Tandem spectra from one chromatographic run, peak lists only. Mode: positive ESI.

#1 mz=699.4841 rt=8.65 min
(87.0488 423), (108.0885 393), (117.0942 999), (157.1261 348), (175.1362 835), (233.1774 459), (639.7603 360), (670.4561 335), (697.4242 635), (697.7531 327)

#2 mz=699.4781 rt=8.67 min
(99.0836 498), (117.0950 999), (175.1363 767), (233.1768 488), (389.2510 408), (639.7612 421), (670.4575 923), (670.9611 583), (697.0852 359), (697.4210 377)

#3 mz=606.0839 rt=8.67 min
(115.0790 453), (117.0951 999), (175.1369 483), (389.2477 833), (447.2949 984), (462.2812 485), (505.3287 568), (603.4090 488), (604.3582 509), (604.3986 488)

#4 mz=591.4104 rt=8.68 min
(87.0485 545), (99.0832 420), (108.0898 352), (117.0952 999), (133.0882 717), (175.1346 610), (389.2525 497), (447.2941 645), (553.3236 494), (589.6848 504)

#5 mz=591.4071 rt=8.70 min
(117.0941 999), (133.0890 598), (175.1360 461), (331.2089 403), (389.2503 652), (411.2462 394), (429.2812 441), (447.2935 729), (505.3347 735), (563.3737 429)

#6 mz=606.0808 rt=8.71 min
(99.0835 559), (117.0932 823), (175.1367 999), (177.1171 385), (433.2635 418), (447.2948 606), (505.3281 491), (563.3772 508), (603.4031 520), (604.3676 935)

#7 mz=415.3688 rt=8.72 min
(83.0903 19), (123.0837 31), (151.0780 999), (152.0813 123), (165.0936 29), (177.0938 83), (191.1094 260), (192.1131 26), (205.1219 31), (235.0963 28)

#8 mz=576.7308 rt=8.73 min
(87.0478 519), (99.0849 452), (117.0936 999), (175.1353 556), (389.2527 983), (393.2135 613), (447.2925 776), (505.3348 634), (563.3762 521), (567.3321 480)

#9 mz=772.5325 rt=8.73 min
(87.0474 396), (99.0834 449), (108.0895 683), (115.0783 388), (117.0937 999), (157.1247 558), (175.1362 788), (233.1752 420), (389.2513 251), (767.4707 268)

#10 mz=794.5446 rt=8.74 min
(99.0831 495), (108.0897 354), (115.0784 413), (117.0941 999), (157.1252 332), (175.1357 815), (233.1757 464), (447.2965 330), (505.3340 265), (792.1781 449)

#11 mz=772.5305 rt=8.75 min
(87.0483 278), (99.0842 344), (108.0889 272), (115.0782 234), (117.0948 999), (157.1253 379), (175.1357 678), (233.1759 410), (389.2517 307), (447.2918 201)

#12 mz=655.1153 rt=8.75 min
(99.0835 607), (117.0947 999), (133.0881 782), (175.1353 695), (389.2486 539), (447.2866 721), (505.3326 545), (596.0712 554), (653.0574 715), (653.3912 788)

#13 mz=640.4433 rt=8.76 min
(87.0468 369), (89.0630 336), (99.0846 333), (117.0935 999), (133.0889 567), (157.1250 426), (175.1348 830), (177.1142 341), (389.2455 260), (638.3836 584)

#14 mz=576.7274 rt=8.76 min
(87.0495 535), (99.0832 420), (117.0946 999), (175.1349 567), (389.2502 714), (390.2562 361), (393.2128 408), (447.2912 588), (505.3269 303), (563.3613 311)

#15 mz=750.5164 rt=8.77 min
(99.0844 131), (108.0891 137), (115.0790 113), (117.0940 201), (175.1350 161), (747.4850 824), (747.8201 999), (748.1520 618), (748.4870 420), (748.8192 189)

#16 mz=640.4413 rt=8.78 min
(87.0469 499), (89.0637 499), (115.0791 567), (117.0933 999), (133.0899 764), (389.2522 469), (433.2467 456), (637.4016 479), (638.3863 637), (638.7186 567)

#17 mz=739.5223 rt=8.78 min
(117.0942 999), (175.1360 723), (380.2485 592), (389.2506 540), (438.2897 623), (447.2939 588), (467.3081 709), (496.3292 534), (736.4922 723), (737.4958 596)

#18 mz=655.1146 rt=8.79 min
(115.0786 416), (117.0935 999), (157.1240 434), (175.1348 699), (233.1748 527), (331.2106 546), (389.2510 786), (447.2938 834), (505.3323 624), (563.3777 430)

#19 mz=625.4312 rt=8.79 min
(117.0946 89), (133.0886 64), (175.1351 90), (447.2920 65), (477.9875 71), (540.0085 107), (622.0286 999), (622.7170 47), (623.0336 252), (623.3876 52)

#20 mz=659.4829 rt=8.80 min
(117.0944 999), (175.1364 482), (313.2001 329), (331.2105 439), (389.2529 950), (447.2921 862), (448.2986 297), (505.3339 815), (563.3769 568), (621.4196 579)

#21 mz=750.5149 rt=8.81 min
(117.0936 267), (157.1234 150), (175.1351 297), (186.1277 181), (233.1748 129), (747.4871 895), (747.8177 999), (748.1547 620), (748.4918 369), (748.8220 157)

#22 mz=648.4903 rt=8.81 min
(87.0471 286), (99.0825 394), (108.0893 370), (115.0789 338), (117.0942 999), (157.1249 389), (175.1351 581), (233.1785 287), (645.0819 332), (645.4178 307)

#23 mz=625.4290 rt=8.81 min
(115.0782 56), (117.0952 135), (133.0897 85), (175.1355 85), (389.2539 51), (505.3382 46), (539.3042 45), (540.0061 106), (622.0287 999), (623.0331 248)

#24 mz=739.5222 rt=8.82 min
(117.0948 899), (175.1352 858), (389.2487 552), (409.2690 669), (438.2881 759), (447.2943 618), (467.3098 999), (496.3325 901), (525.3489 575), (737.5029 559)

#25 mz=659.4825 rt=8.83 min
(117.0944 898), (175.1339 571), (233.1763 377), (313.2020 384), (331.2116 495), (389.2511 999), (447.2945 973), (505.3353 974), (563.3760 784), (621.4195 644)

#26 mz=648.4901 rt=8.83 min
(87.0479 567), (99.0837 415), (108.0883 779), (115.0788 537), (117.0943 999), (157.1241 583), (175.1348 501), (233.1764 266), (625.7438 272), (645.0815 373)

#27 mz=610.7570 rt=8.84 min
(99.0835 510), (115.0784 512), (117.0945 775), (133.0893 684), (157.1243 504), (175.1372 999), (389.2523 661), (447.2923 632), (553.3246 497), (608.0410 522)

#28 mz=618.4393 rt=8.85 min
(117.0940 405), (133.0887 197), (175.1347 174), (389.2527 213), (447.2968 221), (540.0029 346), (615.3946 999), (615.7273 834), (616.0607 681), (616.3961 301)

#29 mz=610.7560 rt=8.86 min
(115.0783 500), (117.0940 999), (133.0888 676), (157.1245 605), (175.1362 663), (389.2509 721), (437.2358 547), (447.2924 896), (495.2815 511), (553.3234 504)

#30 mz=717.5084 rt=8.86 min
(115.0785 413), (117.0947 999), (157.1245 397), (175.1350 819), (389.2197 526), (447.2563 505), (505.2965 512), (563.3394 508), (621.3805 566), (679.4224 538)

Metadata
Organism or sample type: Mus musculus
Acquired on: impact
Method: LC-MS C18 positive ESI, maXis Impact
Latitude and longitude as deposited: 32.84 N, 117.26 W
Material: feces
Time: day 14 post-infection
Extract: 50% methanol
Health: healthy
Treatment: uninfected control
Infection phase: post
Accession: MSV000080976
